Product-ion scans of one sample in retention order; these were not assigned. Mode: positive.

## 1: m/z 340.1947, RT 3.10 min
Ion m/z,int [%]
105.0061,1
121.0036,2
133.0036,6
161.0014,3
165.0477,2
173.0020,2
183.0604,3
185.0783,1
211.0580,3
221.0450,2
239.0542,100
240.0574,18
241.0595,1
249.0394,3
267.0505,31
268.0541,5
277.0369,2
295.0472,45
296.0505,9

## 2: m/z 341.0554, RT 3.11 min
Ion m/z,int [%]
105.0056,2
121.0027,2
133.0037,7
161.0012,3
165.0481,1
173.0021,2
183.0600,2
211.0572,3
221.0425,1
239.0543,100
240.0577,15
241.0602,2
249.0383,2
267.0509,28
268.0543,4
277.0356,2
295.0475,43
296.0504,5

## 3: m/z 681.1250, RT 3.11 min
Ion m/z,int [%]
239.0543,4
267.0510,7
268.0533,1
295.0475,100
296.0511,20
297.0537,3
323.0439,16
324.0474,3
341.0555,37
342.0581,9
343.0617,1

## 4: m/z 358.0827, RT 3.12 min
Ion m/z,int [%]
86.0661,10
105.0078,1
121.0032,1
133.0041,5
161.0015,4
170.0376,4
173.0023,2
183.0620,1
199.1599,3
211.0569,2
223.0595,4
239.0545,71
240.0562,9
249.0384,2
255.0512,11
256.0505,3
267.0513,31
268.0561,6
277.0360,3
283.0461,5
284.0474,2
295.0475,100
296.0504,14
297.0558,3
311.0425,7
312.0424,2
323.0440,4
356.1790,2

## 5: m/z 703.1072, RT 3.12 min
Ion m/z,int [%]
86.0670,11
267.0504,9
295.0475,88
296.0509,44
297.0570,28
298.0618,4
319.0491,5
323.0419,14
324.0435,11
325.0474,9
333.0428,3
334.0499,3
335.0129,4
341.0552,42
342.0591,43
343.0622,24
344.0632,4
353.0241,5
361.1363,4
363.0385,100
364.0412,21
371.0339,6
381.0505,12
382.0536,3
389.0443,9
415.0257,4
647.0854,4
649.0950,4

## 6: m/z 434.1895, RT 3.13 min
Ion m/z,int [%]
86.0665,7
99.0515,7
116.0435,10
120.0544,13
127.0867,15
129.0408,6
130.0228,6
142.0088,32
143.9873,7
144.0570,10
159.0610,100
160.0627,10
161.9998,22
170.0057,14
179.0273,26
185.0807,6
186.0823,6
187.0356,7
202.1070,22
233.0430,10
245.0478,6
267.0534,7
283.0432,7
287.1288,17
289.1439,6
295.0465,14
301.0714,6
359.1545,12

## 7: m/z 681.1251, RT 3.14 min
Ion m/z,int [%]
239.0539,4
267.0512,7
268.0551,1
295.0477,100
296.0512,19
297.0532,3
323.0439,15
324.0478,3
341.0552,37
342.0589,8
343.0610,1

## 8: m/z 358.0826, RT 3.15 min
Ion m/z,int [%]
86.0660,12
121.0018,2
133.0042,5
144.0554,2
161.0022,4
184.0776,2
199.0588,2
199.1616,6
202.0888,2
223.0598,2
239.0547,86
240.0575,10
245.1703,3
255.0493,19
256.0485,3
267.0514,35
268.0558,5
277.0375,2
283.0456,8
284.0540,2
295.0473,100
296.0513,15
297.0526,4
311.0437,9
312.0468,2
323.0439,3
341.0578,3
356.1774,6

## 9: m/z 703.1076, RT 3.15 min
Ion m/z,int [%]
86.0670,12
229.1371,4
239.0534,4
267.0505,5
295.0471,72
296.0503,30
297.0561,23
298.0591,4
319.0474,4
323.0426,13
324.0457,12
325.0510,6
333.0437,4
335.0151,4
341.0557,39
342.0597,33
343.0605,19
344.0621,5
353.0237,5
361.1335,6
363.0381,100
364.0425,20
365.0914,7
371.0366,3
381.0479,10
389.0440,6
397.0127,4
622.0357,4

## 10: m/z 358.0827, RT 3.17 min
Ion m/z,int [%]
86.0653,7
105.0433,5
129.0784,5
130.0266,6
133.0031,11
144.0577,7
148.0612,5
149.0007,6
160.9991,5
181.0455,3
199.0573,5
211.0580,3
216.1320,4
232.0956,23
239.0547,91
240.0586,16
255.0500,40
256.0526,8
267.0508,34
268.0530,6
277.0381,5
283.0463,21
284.0480,3
295.0467,100
296.0509,12
297.0500,3
311.0421,13
356.1741,4

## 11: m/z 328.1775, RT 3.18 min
Ion m/z,int [%]
144.0572,2
153.1031,2
158.0950,2
168.0589,7
169.0630,2
170.0737,2
182.0772,2
194.0769,19
195.0811,4
212.0898,10
213.1200,2
221.0894,8
222.0784,2
226.1061,1
238.1425,3
239.1014,4
240.0859,3
252.1812,2
265.1194,1
266.1404,7
267.1396,1
268.2108,1
270.1910,3
284.1511,20
285.1558,3
310.2238,2
311.1273,4
328.1798,100

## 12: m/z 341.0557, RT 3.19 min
Ion m/z,int [%]
105.0065,2
121.0017,3
133.0036,7
144.0560,1
145.0047,1
155.0635,1
161.0019,4
165.0474,3
173.0025,2
183.0619,2
211.0578,3
221.0464,1
239.0544,100
240.0582,16
241.0604,2
249.0403,2
267.0509,25
268.0536,3
277.0328,1
295.0473,36
296.0509,4

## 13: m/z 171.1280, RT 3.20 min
Ion m/z,int [%]
72.0127,100
73.0179,3
79.0217,2
83.0557,18
89.0410,13
98.9750,2
141.0471,3
144.0542,3
153.0485,2
154.0431,3
155.0371,2
167.0505,2
168.0576,6
171.1287,22

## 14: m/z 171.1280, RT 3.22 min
Ion m/z,int [%]
72.0123,100
72.0482,4
83.0546,13
87.9831,5
89.0398,15
91.0274,4
105.0403,4
115.0267,5
121.9939,3
131.9809,3
143.0477,5
154.0429,5
167.0540,3
168.0572,7
171.1284,4

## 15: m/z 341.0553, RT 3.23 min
Ion m/z,int [%]
105.0065,2
121.0023,2
133.0037,8
134.0106,1
144.0583,2
161.0015,4
165.0480,2
173.0016,3
181.0453,1
183.0621,3
184.0646,1
211.0579,2
239.0542,100
240.0568,12
241.0618,3
249.0397,3
267.0511,26
268.0530,4
277.0382,1
295.0477,37
296.0522,5
297.0520,1
298.1309,1
298.1673,2

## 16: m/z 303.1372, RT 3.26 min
Ion m/z,int [%]
77.0069,3
103.0274,9
105.0163,3
105.0424,100
106.0444,13
119.0234,3
119.0626,3
124.0157,4
131.0240,5
144.0572,21
147.0196,4
147.0558,3
149.0738,3
156.0586,3
161.0427,3
175.0195,5
179.0194,3
199.0668,4
202.0353,5
203.0165,13
229.0554,3
231.0085,4
244.0978,3
245.0273,3
258.0968,3
276.1133,3
284.1545,3
303.1357,16

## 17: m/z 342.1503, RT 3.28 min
Ion m/z,int [%]
86.0665,4
91.0262,4
105.0068,6
105.0413,6
121.0022,6
133.0034,6
140.0444,13
144.0575,100
145.0605,5
156.0588,7
161.0045,5
165.0470,3
170.0746,11
183.0813,3
199.0693,4
221.0318,4
239.0534,96
240.0589,16
267.0534,19
268.0573,7
280.1547,4
280.2131,4
295.0481,20
296.0522,8
298.1676,19
298.2247,7
299.1731,4
340.1499,4

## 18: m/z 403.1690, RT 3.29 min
Ion m/z,int [%]
91.0248,2
93.0409,6
95.0567,34
96.0602,3
99.0154,2
101.0316,1
109.0739,21
110.0771,2
111.0526,1
113.0331,4
119.0593,19
120.0630,2
137.0717,100
138.0751,9
144.0572,2
147.0578,2
155.0839,49
156.0876,4
165.0693,33
166.0722,3
183.0813,48
184.0849,5
201.0931,19
202.0970,2

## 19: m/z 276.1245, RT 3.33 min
Ion m/z,int [%]
154.0415,3
155.0382,1
232.0951,100
233.0990,16
243.0875,1
258.1131,3
276.1244,78

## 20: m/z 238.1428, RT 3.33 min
Ion m/z,int [%]
144.0570,1
168.0590,1
194.0774,1
195.0848,3
196.0903,1
207.0764,1
222.1111,39
223.1171,24
224.1214,3
227.0757,1
238.1430,100

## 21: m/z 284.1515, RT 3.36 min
Ion m/z,int [%]
105.0399,3
121.0034,3
121.0375,2
130.0452,2
144.0577,11
147.0930,2
159.0973,3
168.0596,25
169.0670,58
170.0739,12
182.0744,12
183.0865,7
194.0773,4
196.0940,8
205.1064,2
208.0933,2
209.0970,4
210.1081,4
221.1430,2
224.1229,3
225.0876,4
235.0776,2
238.1430,47
239.1463,10
248.1234,5
266.1388,100
267.1436,19
284.1503,39

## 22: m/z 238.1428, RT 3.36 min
Ion m/z,int [%]
98.9496,2
103.0287,2
105.0419,6
117.0322,2
119.0576,3
121.0768,2
130.0427,3
130.9767,2
131.0608,2
132.0594,3
141.0476,2
181.0674,2
195.0842,6
196.0950,2
207.0395,2
209.0118,2
209.1043,6
222.1103,35
223.1169,25
224.1218,5
238.1431,100

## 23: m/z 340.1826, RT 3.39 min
Ion m/z,int [%]
121.0000,4
140.0445,7
144.0565,17
152.0478,6
168.0633,7
169.0612,5
185.0795,5
194.0768,12
195.0824,4
197.1068,10
208.1158,6
225.0927,4
238.1059,13
239.0542,40
239.1118,7
240.0583,5
241.0586,7
267.0538,6
268.0616,4
275.0431,4
277.0787,4
278.1407,7
280.1557,17
295.0472,10
296.1521,17
297.1491,4
298.1664,4
340.1818,100

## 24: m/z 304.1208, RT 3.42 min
Ion m/z,int [%]
103.0248,2
105.0422,8
106.0455,1
107.0564,1
154.0426,1
155.0630,1
159.0930,1
163.0521,1
177.0332,8
178.0399,1
184.0963,1
189.0329,2
192.0098,5
200.1237,1
203.0509,4
229.0315,1
231.0870,6
232.0951,47
233.0984,8
243.0880,4
244.0954,3
256.0831,1
258.1118,10
259.1213,4
260.0770,1
301.1783,2
302.1831,6
304.1211,100

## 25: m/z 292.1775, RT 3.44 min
Ion m/z,int [%]
69.0374,2
95.0570,2
103.0246,2
105.0057,2
105.0421,6
107.0199,3
118.0613,2
120.0547,8
121.0392,3
127.0066,3
130.0389,15
132.0561,100
133.0364,2
133.0602,9
143.0601,3
144.0582,5
145.0789,2
151.0750,3
158.0724,5
161.1122,2
168.0585,2
175.1261,2
177.0318,4
178.0671,7
245.1358,2
246.1152,4
247.1173,2
276.1236,3

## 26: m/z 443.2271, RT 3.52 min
Ion m/z,int [%]
86.0667,5
91.0229,2
105.0428,4
107.0574,2
117.0457,2
143.0511,3
144.0571,100
145.0611,13
184.0912,2
185.0780,3
187.0928,2
191.0037,2
211.1603,2
226.1008,2
261.1273,2
282.1311,3
295.1410,2
300.1477,63
301.1493,14
302.1533,2
348.1251,2
362.0740,3
379.1566,2
424.1287,2
428.2383,3
441.1931,2
441.2350,2
443.2278,23

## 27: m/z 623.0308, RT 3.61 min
Ion m/z,int [%]
331.9442,12
351.9513,7
393.9631,17
413.9679,11
415.9656,9
455.9836,14
457.9806,5
475.9884,17
477.9845,32
540.0032,81
541.0068,8
558.0150,30
623.0314,100

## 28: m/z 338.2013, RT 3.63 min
Ion m/z,int [%]
99.0160,2
105.0142,2
105.0399,5
107.0584,3
109.0402,2
121.0383,3
145.0779,3
147.0937,3
149.0720,3
159.0927,3
168.0611,7
171.0968,4
195.0144,2
195.1007,2
205.1047,2
209.1015,10
210.0554,2
234.1101,2
238.1439,4
239.0525,3
255.1577,2
259.1574,2
261.0867,2
265.0685,4
266.1390,4
284.1516,24
305.1271,2
338.2013,100

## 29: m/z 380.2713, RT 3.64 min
Ion m/z,int [%]
95.0568,2
105.0427,5
107.0579,3
119.0603,3
135.0561,2
144.0581,3
145.0783,3
149.0742,3
151.0508,3
154.1347,4
156.0574,2
157.0779,2
177.0349,2
182.1338,100
183.1367,10
187.0912,2
201.1080,2
206.0638,4
213.1113,2
225.0605,2
225.1560,2
228.1414,3
233.1727,2
283.1562,3
301.1680,4
319.1764,2
378.1917,3
380.2712,59

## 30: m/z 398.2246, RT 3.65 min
Ion m/z,int [%]
97.0365,1
105.0426,1
119.0595,1
144.0571,1
145.0604,1
168.0608,3
169.0673,1
182.0759,1
182.1331,2
187.1045,1
204.0160,1
220.0074,1
224.1445,1
238.1429,2
250.1258,1
251.1474,1
266.1394,7
267.1438,2
282.1378,2
283.1405,1
284.1508,28
285.1541,4
378.2990,1
380.2142,8
381.2185,1
396.2028,1
396.2509,1
398.2253,100

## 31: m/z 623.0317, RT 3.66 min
Ion m/z,int [%]
289.9310,5
331.9423,8
351.9514,6
393.9630,16
413.9702,13
415.9635,10
455.9814,14
457.9786,6
475.9879,17
477.9847,35
540.0034,85
541.0074,10
558.0156,28
623.0311,100

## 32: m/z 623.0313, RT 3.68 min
Ion m/z,int [%]
289.9321,5
290.9149,4
331.9436,9
351.9499,7
373.9583,4
393.9625,17
413.9722,11
415.9665,10
455.9828,13
457.9780,6
475.9889,16
477.9850,31
540.0030,79
541.0058,10
558.0139,25
623.0318,100

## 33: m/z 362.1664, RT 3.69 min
Ion m/z,int [%]
95.0564,2
105.0413,3
115.0270,1
144.0574,3
149.0700,1
159.0948,1
161.1087,1
165.0668,2
171.0590,1
185.0758,2
200.1441,3
236.0181,1
247.0814,2
248.0918,73
249.0952,15
271.1489,2
273.1714,1
274.1069,2
283.1552,1
299.1320,1
300.1395,2
309.1190,2
310.1181,2
316.1588,2
319.1790,2
328.1339,2
360.1933,1
362.1660,100

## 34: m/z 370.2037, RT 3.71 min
Ion m/z,int [%]
86.0657,3
98.0672,2
144.0568,15
170.0755,8
173.1105,3
193.0690,4
194.0775,100
195.0799,17
212.0886,3
213.1211,25
221.0896,53
222.0770,10
223.0760,3
239.1022,65
240.0879,21
241.0892,2
255.0471,4
257.1137,4
283.0519,3
307.1695,23
308.1708,4
317.1992,3
324.1954,6
325.1998,3
353.1768,49
354.1805,10
355.1817,2
370.2045,6

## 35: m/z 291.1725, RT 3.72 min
Ion m/z,int [%]
91.0247,3
93.0423,6
95.0199,5
95.0583,3
103.0260,7
105.0425,100
106.0472,4
117.0438,5
130.0361,3
144.0654,4
145.0782,3
147.0929,6
157.0771,5
159.0959,5
172.0564,3
175.0526,4
187.1031,12
188.1065,4
198.1080,3
203.0408,3
214.0248,3
226.1007,3
227.1261,4
228.1297,3
229.1420,3
245.1420,3
289.1407,5
291.1721,89

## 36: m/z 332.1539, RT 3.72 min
Ion m/z,int [%]
105.0420,32
120.0552,4
132.0572,2
143.0486,3
144.0568,100
145.0413,2
145.0606,8
149.0743,2
155.0389,4
159.0988,2
171.0594,3
171.0962,3
187.1030,69
188.1113,9
199.0923,3
211.1278,2
232.0949,85
233.0987,14
234.1014,2
234.1320,12
235.1345,3
241.1419,8
242.1477,4
244.0821,4
251.1648,2
287.1508,3
330.1841,9
332.1531,53

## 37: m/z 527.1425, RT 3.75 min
Ion m/z,int [%]
120.0572,4
121.0381,5
132.0806,4
144.0563,10
151.0128,4
161.0016,4
176.0129,70
177.0180,5
185.0775,8
189.0681,4
204.0104,14
205.0145,4
254.0736,4
282.0614,4
299.1020,5
299.1499,4
311.1391,4
338.0544,41
339.0545,8
366.0516,100
367.0555,23
384.0614,13
385.0642,5
480.3205,5
524.2512,5
525.1619,3
525.2227,5
525.2678,5

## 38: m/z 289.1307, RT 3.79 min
Ion m/z,int [%]
91.0254,3
93.0425,2
105.0416,5
107.0211,2
107.0600,2
112.0492,5
119.0605,2
121.0010,5
133.0410,7
143.0618,2
145.0415,7
146.0451,2
147.0225,6
147.0561,8
155.0385,2
159.0584,8
161.0372,100
162.0413,7
171.0610,3
173.0385,29
174.0415,3
183.0621,2
187.0556,37
188.0590,7
213.0722,2
225.1100,2
243.1214,3
289.1308,6

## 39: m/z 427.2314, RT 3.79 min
Ion m/z,int [%]
143.0497,2
144.0569,100
145.0602,11
155.0389,1
266.1394,4
284.1511,70
285.1542,14
286.1568,1
427.2310,22

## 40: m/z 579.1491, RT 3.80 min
Ion m/z,int [%]
103.0265,8
127.0064,4
131.0238,100
132.0279,13
144.0572,10
149.0338,4
165.0645,4
177.0348,5
185.0770,8
186.0862,4
225.1121,4
241.1502,5
272.1248,4
275.0743,14
287.0427,64
288.0421,15
327.1455,5
367.1434,4
371.1661,4
385.1572,4
465.1955,4
531.2755,4
537.2096,4
561.2697,4
576.3209,4
577.2067,4
577.2981,12
577.3312,10

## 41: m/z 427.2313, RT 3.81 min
Ion m/z,int [%]
117.0442,2
143.0491,3
144.0571,100
145.0606,12
155.0375,2
168.0582,1
266.1399,3
282.1347,2
284.1512,60
285.1540,12
286.1567,2
427.2319,16

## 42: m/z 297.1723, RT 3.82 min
Ion m/z,int [%]
93.0402,7
95.0561,9
98.9468,6
107.0573,6
119.0592,11
130.0510,6
131.0616,21
142.0539,8
143.0616,7
145.0780,100
157.0791,11
159.0944,8
167.0635,9
169.0798,18
181.0812,20
182.0856,8
183.0961,23
195.0979,44
196.1036,17
209.1100,6
221.1174,16
225.0839,6
236.1418,33
237.1484,28
238.1445,6
251.1643,26
282.1480,22
297.1738,20

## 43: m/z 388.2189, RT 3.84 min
Ion m/z,int [%]
77.0076,1
79.0229,1
93.0398,1
95.0563,1
103.0263,2
105.0189,1
105.0420,49
106.0454,3
117.0431,2
143.0501,2
144.0571,44
145.0608,3
149.0753,1
155.0378,1
182.0774,1
248.0913,19
249.0963,1
266.1378,1
272.1292,1
284.1517,8
285.1547,1
386.2027,1
388.2189,100

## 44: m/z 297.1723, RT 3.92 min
Ion m/z,int [%]
93.0411,6
105.0414,7
119.0595,6
131.0605,17
143.0630,8
145.0776,100
146.0808,11
155.0628,7
157.0784,10
167.0640,7
169.0805,15
181.0806,30
182.0869,7
183.0965,12
193.0811,8
195.0978,67
196.1034,16
197.1127,5
208.1050,7
209.1147,24
210.1189,6
221.1156,14
236.1399,50
237.1462,30
238.1515,8
251.1643,30
282.1482,32
297.1715,34

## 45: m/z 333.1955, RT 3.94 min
Ion m/z,int [%]
105.0415,6
107.0581,8
131.0600,8
145.0408,10
145.0776,7
157.0421,7
157.0791,8
159.0588,13
159.0951,6
161.0740,7
171.0602,15
185.0771,7
203.0877,100
204.0910,13
209.1134,7
211.1292,7
215.0887,15
225.1088,7
225.1472,6
227.1244,9
229.1062,8
267.1609,19
269.1742,14
285.1728,8
297.1718,7
313.1673,11
331.1794,33
333.1918,6

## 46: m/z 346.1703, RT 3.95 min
Ion m/z,int [%]
145.0405,6
157.0418,2
157.0787,2
159.0588,5
163.0526,2
171.0581,6
185.0779,3
188.0584,2
188.1241,5
189.0703,3
203.0883,80
204.0926,6
209.1131,4
215.0894,7
217.1050,2
227.1266,7
229.1071,3
232.0957,94
233.0987,15
234.1022,2
234.1318,4
267.1580,4
285.1711,7
313.1679,9
314.1705,2
331.1795,58
332.1822,5
346.1702,100

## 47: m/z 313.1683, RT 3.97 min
Ion m/z,int [%]
91.0239,5
129.0434,8
131.0620,13
143.0611,5
145.0415,12
145.0770,6
157.0793,10
159.0582,100
159.0926,5
160.0621,10
161.0747,8
169.0802,6
171.0601,8
171.0947,5
173.0755,5
185.0757,45
185.1138,5
195.0979,6
197.0768,17
197.1166,8
200.1433,6
211.0936,22
211.1304,6
225.1102,9
249.1455,6
252.1364,18
267.1605,16
313.1675,25

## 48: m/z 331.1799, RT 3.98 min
Ion m/z,int [%]
109.0737,5
143.0625,8
145.0411,8
145.0778,5
157.0416,8
157.0791,7
159.0589,8
159.0975,5
161.0742,9
171.0590,17
185.0757,5
188.0634,9
189.1092,5
195.0968,5
203.0879,100
204.0911,13
209.1151,5
215.0885,16
227.1266,9
229.1047,7
251.1638,6
267.1613,9
269.1753,9
285.1698,7
287.1867,5
313.1699,5
315.1815,8
331.1795,21

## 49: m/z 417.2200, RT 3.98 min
Ion m/z,int [%]
100.9949,6
105.0416,4
145.0402,6
155.0623,16
156.0676,4
159.0580,18
163.0527,12
167.0641,6
171.0597,18
181.0806,8
183.0945,5
187.1016,7
191.0881,5
195.0973,15
203.0876,12
213.1102,28
223.1318,9
229.1062,7
263.1654,7
281.0705,4
281.1765,17
282.1798,4
299.1876,5
359.1765,15
399.2110,16
400.2137,5
402.0750,6
417.2194,100

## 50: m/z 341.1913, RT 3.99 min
Ion m/z,int [%]
93.0412,4
95.0571,5
98.9493,5
105.0037,4
105.0421,7
117.0459,4
119.0578,4
133.0801,5
144.0571,100
145.0602,8
147.0901,4
155.0628,7
160.0649,4
161.0751,4
191.0867,25
198.1083,20
221.0615,5
229.1078,4
239.0513,9
251.1246,4
257.1747,5
267.0476,5
295.0441,6
299.1531,4
309.0612,4
339.1227,12
339.1741,6
341.1914,13

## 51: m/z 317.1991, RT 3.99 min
Ion m/z,int [%]
109.0729,5
131.0599,10
143.0615,11
145.0773,9
157.0436,5
157.0779,14
159.0589,6
159.0954,8
160.0651,5
161.0738,12
169.0786,9
171.0591,12
171.0946,7
183.0961,7
185.0759,10
188.0634,22
189.0701,7
197.1115,5
203.0880,100
204.0922,8
211.1333,6
215.0893,18
217.1043,7
229.1052,14
253.1805,8
299.1895,7
315.1802,5
317.1984,15

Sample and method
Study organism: Several mushrooms species
MS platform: impact HD
Extract: methanol
Material: mushroom fruiting body tissue
Setting: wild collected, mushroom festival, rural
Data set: Mount Pisgah Mushrooms 2019 Samples
Accession: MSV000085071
